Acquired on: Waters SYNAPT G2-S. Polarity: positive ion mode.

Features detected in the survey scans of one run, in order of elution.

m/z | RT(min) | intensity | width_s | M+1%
490.809 | 11.76 | 4.1e2 | 9 | -
170.090 | 11.76 | 2.0e2 | 24 | -
147.074 | 11.76 | 2.0e2 | 15 | -
241.065 | 11.78 | 3.6e2 | 9 | -
146.974 | 11.78 | 2.4e2 | 73 | -
119.078 | 11.78 | 2.2e2 | 16 | -
467.258 | 11.78 | 2.2e2 | 11 | -
570.434 | 11.78 | 1.7e2 | 9 | -
451.181 | 11.80 | 3.6e2 | 19 | -
314.340 | 11.80 | 2.1e2 | 20 | -
354.287 | 11.84 | 3.2e2 | 19 | -
205.189 | 11.84 | 2.1e2 | 20 | -
77.031 | 11.84 | 1.8e2 | 18 | -
175.126 | 11.84 | 1.7e2 | 7 | -
161.074 | 11.84 | 1.5e2 | 11 | -
180.117 | 11.84 | 1.5e2 | 10 | -
788.503 | 11.87 | 3.8e2 | 10 | -
913.501 | 11.87 | 3.3e2 | 8 | -
194.135 | 11.87 | 2.4e2 | 16 | -
140.112 | 11.87 | 2.0e2 | 23 | -
137.101 | 11.87 | 1.4e2 | 11 | -
140.987 | 11.89 | 3.2e2 | 12 | -
335.220 | 11.89 | 2.5e2 | 20 | -
193.156 | 11.89 | 2.0e2 | 23 | -
158.090 | 11.89 | 2.0e2 | 17 | -
365.209 | 11.93 | 3.2e2 | 14 | -
369.355 | 11.93 | 2.8e2 | 13 | -
295.202 | 11.93 | 2.8e2 | 17 | -
262.178 | 11.93 | 2.0e2 | 19 | -
125.086 | 11.93 | 1.6e2 | 25 | -
91.022 | 11.95 | 2.2e2 | 26 | -
395.243 | 11.95 | 1.9e2 | 14 | -
213.144 | 11.95 | 1.7e2 | 7 | -
195.169 | 11.99 | 2.8e2 | 20 | -
81.062 | 11.99 | 2.7e2 | 64 | -
412.289 | 11.99 | 2.6e2 | 24 | -
167.087 | 11.99 | 2.5e2 | 20 | -
215.885 | 11.99 | 2.5e2 | 36 | -
551.343 | 11.99 | 2.4e2 | 22 | -
119.079 | 11.99 | 2.3e2 | 9 | -
